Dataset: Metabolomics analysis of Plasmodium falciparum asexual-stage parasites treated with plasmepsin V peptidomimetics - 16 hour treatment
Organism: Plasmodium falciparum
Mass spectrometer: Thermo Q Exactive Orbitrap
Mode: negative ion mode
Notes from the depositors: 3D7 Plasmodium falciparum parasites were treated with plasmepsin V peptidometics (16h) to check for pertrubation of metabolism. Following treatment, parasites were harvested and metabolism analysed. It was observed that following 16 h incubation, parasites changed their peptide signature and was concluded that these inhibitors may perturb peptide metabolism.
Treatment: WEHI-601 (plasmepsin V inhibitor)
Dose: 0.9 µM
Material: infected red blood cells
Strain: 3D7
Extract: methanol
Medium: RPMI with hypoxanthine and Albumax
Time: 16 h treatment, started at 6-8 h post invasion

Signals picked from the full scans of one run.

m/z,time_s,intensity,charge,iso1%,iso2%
211.060,1445,5.5e4,-,-,-
174.101,1446,5.9e4,-,-,-
94.993,1483,9.5e4,-,-,-
226.896,1485,6.0e4,-,-,-
94.993,1513,9.6e4,-,-,-
168.961,1521,8.8e4,-,-,-
90.971,1537,3.1e5,-,-,-
90.971,1565,3.3e5,-,-,-
164.940,1587,1.3e5,-,-,-
90.971,1595,3.2e5,-,-,-
90.971,1601,3.2e5,-,-,-
190.919,1603,1.6e5,-,-,-
256.891,1603,1.5e5,-,-,-
148.962,1603,1.2e5,-,-,-
188.955,1619,6.6e4,-,-,-
232.896,1623,5.6e4,-,-,-
140.966,1626,6.8e4,1,14,-
116.929,1628,1.9e5,-,-,-
322.862,1628,6.0e4,-,-,-
180.958,1630,7.6e4,-,-,-
235.905,1631,1.0e5,-,-,-
306.898,1632,8.7e4,-,-,-
204.914,1632,5.9e4,-,-,-
328.879,1633,2.7e5,1,4,-
262.907,1633,2.1e5,-,-,-
288.886,1633,1.4e5,-,-,-
255.901,1633,1.0e5,-,-,-
308.883,1633,9.4e4,-,-,-
246.930,1633,8.0e4,1,12,-
341.869,1634,7.3e4,-,-,-
361.866,1634,5.9e4,-,-,-
394.851,1635,2.1e5,1,7,-
500.816,1636,1.2e5,1,11,-
434.843,1636,1.2e5,1,10,-
238.913,1637,1.0e5,-,-,-
250.921,1637,5.9e4,2,27,-
311.892,1638,1.9e5,-,-,-
258.909,1638,1.2e5,-,-,-
291.895,1639,2.5e5,1,4,5
450.842,1639,1.2e5,1,11,-
303.903,1639,6.8e4,2,21,-
344.878,1640,2.3e5,1,8,-
397.860,1640,1.6e5,1,8,-
417.856,1640,1.5e5,-,-,-
336.890,1640,6.2e4,-,-,-
523.820,1643,6.5e4,-,-,-
364.874,1644,1.8e5,-,-,-
314.900,1644,7.3e4,-,-,-
556.807,1644,7.1e4,-,-,-
738.760,1644,6.0e4,-,-,-
632.795,1644,5.5e4,-,-,-
389.876,1645,9.7e4,-,-,-
503.824,1645,8.2e4,-,-,-
526.836,1645,6.3e4,-,-,-
146.966,1648,8.1e4,-,-,-
294.179,1651,1.7e5,-,-,-
278.148,1653,6.4e4,-,-,-
436.845,1653,5.7e4,-,-,-
91.022,1654,6.3e4,-,-,-
135.945,1656,7.3e4,-,-,-
373.885,1656,5.9e4,-,-,-
225.197,1657,6.9e4,-,-,-
368.385,1658,7.3e4,-,-,-
613.801,1658,6.9e4,-,-,-
654.789,1658,6.4e4,-,-,-
665.779,1659,1.5e5,-,-,-
559.815,1659,1.3e5,-,-,-
579.812,1659,1.3e5,-,-,-
1036.655,1659,1.1e5,-,-,-
738.759,1659,9.8e4,-,-,-
348.388,1659,9.1e4,2,49,-
632.796,1659,9.1e4,-,-,-
685.780,1659,8.5e4,-,-,-
844.729,1659,5.8e4,-,-,-
930.692,1660,2.7e5,-,-,-
908.709,1660,9.8e4,-,-,-
771.745,1660,8.6e4,-,-,-
1014.674,1660,8.6e4,-,-,-
526.835,1660,8.1e4,-,-,-
401.369,1660,7.3e4,-,-,-
802.745,1660,6.8e4,-,-,-
171.139,1661,2.2e5,-,-,-
112.986,1661,1.9e5,-,-,-
185.155,1661,1.5e5,-,-,-
199.007,1661,1.5e5,-,-,-
96.988,1661,1.3e5,-,-,-
225.198,1661,8.1e4,-,-,-
568.833,1661,7.6e4,-,-,-
180.926,1661,7.4e4,-,-,-
170.997,1661,5.7e4,-,-,-
96.970,1662,1.7e5,-,-,-
257.176,1662,9.1e4,-,-,-
215.165,1662,6.6e4,-,-,-
791.743,1662,6.0e4,-,-,-
101.989,1662,5.5e4,-,-,-
533.253,1663,2.5e5,-,-,-
207.953,1663,6.8e4,-,-,-
825.730,1663,5.5e4,-,-,-
531.255,1664,2.1e5,1,29,-
158.944,1664,8.8e4,-,-,-
406.870,1664,6.5e4,-,-,-
96.977,1664,5.5e4,-,-,-
96.988,1665,1.4e5,-,-,-
185.972,1665,7.4e4,-,-,-
95.980,1665,6.5e4,-,-,-
167.961,1665,5.5e4,-,-,-
224.916,1666,9.4e4,-,-,-
126.905,1666,7.9e4,-,-,-
534.256,1666,6.3e4,-,-,-
488.878,1667,9.6e4,-,-,-
632.173,1667,7.0e4,-,-,-
250.037,1668,1.3e5,-,-,-
145.979,1668,8.2e4,-,-,-
119.050,1668,7.1e4,-,-,-
492.871,1669,1.8e5,-,-,-
235.121,1669,1.5e5,-,-,-
290.029,1669,1.1e5,-,-,-
336.897,1669,1.0e5,-,-,-
160.077,1669,8.4e4,-,-,-
123.971,1669,7.8e4,-,-,-
292.192,1670,9.3e4,-,-,-
242.082,1670,8.7e4,-,-,-
129.056,1670,8.2e4,-,-,-
623.240,1670,7.0e4,-,-,-
206.047,1671,2.1e5,-,-,-
233.155,1671,1.6e5,-,-,-
652.790,1671,1.2e5,-,-,-
251.165,1671,9.9e4,-,-,-
206.155,1671,9.3e4,-,-,-
207.150,1671,2.1e5,-,-,-
157.123,1672,2.8e5,-,-,-
137.024,1672,1.6e5,-,-,-
286.177,1672,1.5e5,-,-,-
389.877,1672,1.1e5,-,-,-
230.936,1672,8.9e4,-,-,-
220.147,1673,1.5e5,-,-,-
603.157,1673,1.0e5,-,-,-
590.815,1673,9.8e4,-,-,-
94.993,1673,9.8e4,-,-,-
462.868,1673,8.9e4,-,-,-
133.066,1673,8.7e4,-,-,-
537.318,1673,8.3e4,-,-,-
327.180,1673,7.0e4,-,-,-
718.762,1674,2.6e5,-,-,-
135.945,1674,2.2e5,-,-,-
169.098,1674,1.5e5,-,-,-
137.941,1674,9.6e4,-,-,-
235.170,1675,3.6e5,-,-,-
237.124,1675,2.3e5,-,-,-
490.875,1675,2.2e5,-,-,-
495.324,1675,2.2e5,-,-,-
221.155,1675,2.1e5,-,-,-
225.118,1675,1.2e5,-,-,-
312.011,1675,1.1e5,-,-,-
115.076,1675,1.0e5,-,-,-
453.300,1675,9.8e4,-,-,-
124.972,1675,9.5e4,-,-,-
294.921,1675,5.9e4,-,-,-
115.040,1675,5.6e4,-,-,-
138.020,1676,2.5e5,-,-,-
239.067,1676,1.7e5,-,-,-
168.050,1676,9.6e4,-,-,-
381.203,1677,3.0e5,-,-,-
145.123,1677,2.1e5,-,-,-
228.956,1677,1.4e5,-,-,-
451.245,1677,1.4e5,-,-,-
451.209,1677,1.1e5,-,-,-
225.184,1679,3.6e5,-,-,-
451.278,1679,2.9e5,-,-,-
451.395,1679,2.5e5,-,-,-
513.409,1679,1.8e5,-,-,-
263.134,1679,1.2e5,-,-,-
256.236,1679,1.2e5,-,-,-
281.249,1679,1.1e5,-,-,-
155.083,1679,1.1e5,-,-,-
725.259,1679,1.1e5,-,-,-
154.087,1679,1.1e5,-,-,-
112.833,1679,9.8e4,-,-,-
229.171,1680,1.6e5,-,-,-
213.161,1680,1.5e5,-,-,-
250.940,1680,1.4e5,-,-,-
190.944,1680,1.1e5,-,-,-
184.960,1680,6.4e4,-,-,-
287.161,1681,1.8e5,-,-,-
451.225,1681,1.6e5,-,-,-
313.164,1681,1.5e5,-,-,-
473.346,1681,6.2e4,-,-,-
250.145,1682,3.0e5,-,-,-
512.346,1682,1.1e5,-,-,-
619.295,1682,3.2e5,1,40,-
490.306,1682,3.2e5,-,-,-
784.467,1682,3.0e5,-,-,-
198.060,1682,2.1e5,-,-,-
929.447,1682,1.2e5,-,-,-
212.075,1683,2.9e5,-,-,-
677.454,1683,2.0e5,-,-,-
778.526,1683,1.6e5,-,-,-
580.279,1683,1.3e5,-,-,-
144.111,1683,6.0e4,-,-,-
603.156,1683,5.9e4,-,-,-
129.056,1683,5.5e4,-,-,-
475.317,1684,2.3e5,-,-,-
454.337,1685,2.6e5,-,-,-
91.022,1685,2.1e5,-,-,-
713.476,1685,2.0e5,-,-,-
338.245,1685,1.7e5,-,-,-
791.537,1685,1.2e5,-,-,-
277.181,1685,5.8e4,-,-,-
298.156,1686,2.1e5,-,-,-
966.671,1686,1.4e5,-,-,-
824.485,1686,1.1e5,-,-,-
353.200,1686,1.1e5,-,-,-
261.137,1687,3.4e5,-,-,-
513.831,1687,1.8e5,-,-,-
904.670,1687,1.2e5,-,-,-
230.155,1687,1.1e5,-,-,-
225.138,1688,2.7e5,-,-,-
558.297,1688,2.3e5,-,-,-
123.902,1688,2.3e5,-,-,-
287.223,1688,6.5e4,-,-,-
225.179,1689,2.1e5,-,-,-
701.487,1689,1.8e5,-,-,-
518.279,1689,7.0e4,-,-,-
103.015,1689,6.5e4,-,-,-
229.181,1689,6.5e4,-,-,-
227.202,1690,2.8e5,-,-,-
965.669,1690,2.3e5,-,-,-
241.217,1690,2.2e5,-,-,-
597.312,1690,2.0e5,-,-,-
656.138,1690,1.8e5,2,44,-
283.228,1690,1.0e5,-,-,-
473.276,1690,6.9e4,-,-,-
579.277,1691,3.3e5,-,-,-
327.180,1691,1.2e5,-,-,-
257.212,1691,7.2e4,-,-,-
327.254,1691,6.7e4,-,-,-
313.238,1691,5.9e4,-,-,-
133.066,1691,5.7e4,-,-,-
777.523,1692,2.8e5,-,-,-
451.278,1692,2.7e5,-,-,-
641.276,1692,2.0e5,-,-,-
269.248,1692,1.9e5,-,-,-
309.174,1692,1.8e5,-,-,-
183.012,1692,1.5e5,-,-,-
903.667,1692,1.5e5,-,-,-
722.465,1692,1.2e5,-,-,-
452.366,1692,7.7e4,-,-,-
232.044,1693,2.5e5,-,-,-
134.047,1693,1.6e5,-,-,-
297.244,1693,1.5e5,-,-,-
253.217,1693,1.3e5,-,-,-
239.202,1693,1.2e5,-,-,-
233.103,1693,1.1e5,-,-,-
265.148,1693,2.6e5,-,-,-
482.330,1693,1.9e5,-,-,-
101.061,1693,1.2e5,-,-,-
951.426,1693,1.1e5,-,-,-
128.333,1693,5.5e4,-,-,-
225.198,1694,2.9e5,-,-,-
721.463,1694,2.8e5,-,-,-
340.204,1694,2.6e5,-,-,-
225.115,1694,2.2e5,-,-,-
805.446,1694,1.9e5,1,35,-
867.447,1694,1.6e5,-,-,-
749.491,1694,1.4e5,-,-,-
929.447,1694,1.2e5,-,-,-
717.486,1695,1.1e5,-,-,-
269.212,1695,5.8e4,-,-,-
517.335,1695,5.6e4,-,-,-
199.170,1696,3.3e5,-,-,-
517.275,1696,2.6e5,-,-,-
569.266,1696,2.4e5,-,-,-
125.900,1696,1.7e5,-,-,-
225.131,1696,1.2e5,-,-,-
122.972,1696,7.9e4,-,-,-
823.482,1697,2.3e5,-,-,-
601.258,1697,1.7e5,-,-,-
112.986,1697,1.6e5,-,-,-
481.333,1697,1.5e5,-,-,-
164.035,1697,1.5e5,-,-,-
512.345,1697,1.2e5,-,-,-
267.233,1697,6.7e4,-,-,-
497.306,1697,5.9e4,-,-,-
271.228,1698,1.1e5,-,-,-
278.148,1698,1.0e5,-,-,-
663.258,1699,1.2e5,-,-,-
667.133,1699,1.0e5,-,-,-
137.941,1700,1.1e5,-,-,-
518.279,1700,9.8e4,-,-,-
451.432,1701,1.3e5,-,-,-
248.973,1702,1.4e5,-,-,-
129.056,1702,1.0e5,-,-,-
513.454,1702,9.3e4,-,-,-
135.945,1703,3.1e5,-,-,-
645.650,1703,7.2e4,-,-,-
248.582,1704,8.0e4,-,-,-
652.791,1704,1.0e5,-,-,-
570.267,1705,8.9e4,-,-,-
603.156,1705,6.5e4,-,-,-
740.121,1706,9.6e4,-,-,-
676.148,1706,6.0e4,-,-,-
170.028,1707,1.1e5,-,-,-
290.030,1707,5.9e4,-,-,-
168.050,1708,5.6e4,-,-,-
233.103,1709,8.1e4,-,-,-
129.092,1709,5.7e4,-,-,-
229.109,1710,2.3e5,-,-,-
118.041,1710,8.6e4,-,-,-
758.763,1711,6.6e4,-,-,-
214.118,1712,9.2e4,-,-,-
109.004,1713,3.1e5,-,-,-
276.110,1713,9.2e4,-,-,-
163.051,1714,9.5e4,-,-,-
193.051,1714,5.5e4,-,-,-
683.441,1715,1.0e5,-,-,-
164.035,1716,1.4e5,-,-,-
1056.649,1716,5.5e4,-,-,-
758.772,1717,6.8e4,-,-,-
165.031,1718,8.4e4,-,-,-
120.046,1718,7.2e4,-,-,-
167.058,1722,5.8e4,-,-,-
694.809,1723,7.3e4,-,-,-
348.022,1724,6.9e4,-,-,-
853.758,1724,5.9e4,-,-,-
833.746,1726,7.4e4,-,-,-
686.780,1726,7.0e4,-,-,-
648.120,1726,6.0e4,-,-,-
216.994,1728,7.1e4,-,-,-
146.025,1730,7.4e4,-,-,-
739.262,1731,7.1e4,-,-,-
560.317,1733,7.7e4,-,-,-
860.049,1734,9.0e4,-,-,-
580.314,1738,8.6e4,-,-,-
826.732,1742,7.8e4,-,-,-
188.957,1742,6.3e4,-,-,-
716.791,1744,9.0e4,-,-,-
727.780,1744,5.8e4,-,-,-
932.696,1745,5.6e4,-,-,-
420.878,1746,7.4e4,-,-,-
599.834,1746,6.8e4,-,-,-
747.790,1747,6.4e4,-,-,-
150.002,1748,2.5e5,-,-,-
137.036,1750,7.3e4,-,-,-
825.229,1750,5.7e4,-,-,-
758.772,1751,7.5e4,-,-,-
769.773,1751,7.0e4,-,-,-
811.764,1752,5.8e4,-,-,-
864.729,1753,8.9e4,-,-,-
485.854,1753,5.4e4,1,34,-
1001.335,1755,6.6e4,-,-,-
188.907,1756,6.1e4,-,-,-
614.802,1759,8.6e4,-,-,-
800.773,1760,7.4e4,-,-,-
873.381,1763,1.0e5,-,-,-
855.730,1763,9.0e4,-,-,-
792.246,1763,6.2e4,2,66,-
772.247,1765,7.3e4,2,61,-
648.119,1765,7.3e4,-,-,-
754.418,1765,7.1e4,-,-,-
730.787,1766,6.7e4,-,-,-
1089.639,1768,8.0e4,-,-,-
652.789,1769,8.0e4,-,-,-
842.764,1769,5.5e4,-,-,-
100.979,1770,5.8e4,-,-,-
853.756,1773,6.0e4,-,-,-
630.835,1774,5.6e4,-,-,-
149.018,1775,6.5e4,-,-,-
984.174,1776,5.5e4,-,-,-
196.019,1779,7.7e4,-,-,-
548.826,1780,7.2e4,-,-,-
188.911,1780,7.0e4,-,-,-
100.974,1780,6.1e4,-,-,-
833.745,1781,8.4e4,-,-,-
825.229,1781,6.8e4,-,-,-
114.936,1782,2.4e5,-,-,-
838.059,1782,1.1e5,-,-,-
1120.634,1782,5.5e4,-,-,-
700.484,1784,5.9e4,-,-,-
811.764,1785,6.9e4,-,-,-
661.453,1785,6.9e4,-,-,-
144.111,1785,5.7e4,-,-,-
800.773,1786,6.0e4,-,-,-
130.087,1787,7.5e4,-,-,-
944.023,1794,6.7e4,-,-,-
1071.982,1795,7.0e4,-,-,-
580.814,1796,7.8e4,-,-,-
100.998,1797,7.1e4,-,-,-
188.968,1797,6.8e4,-,-,-
122.983,1797,5.7e4,-,-,-
100.974,1797,5.6e4,-,-,-
702.792,1797,5.5e4,-,-,-
822.754,1798,7.1e4,-,-,-
655.291,1798,6.4e4,-,-,-
1142.620,1800,6.7e4,-,-,-
686.780,1802,7.4e4,-,-,-
420.876,1802,6.3e4,-,-,-
100.979,1803,6.1e4,-,-,-
381.203,1803,5.8e4,-,-,-
648.118,1803,7.2e4,-,-,-
746.755,1804,8.1e4,-,-,-
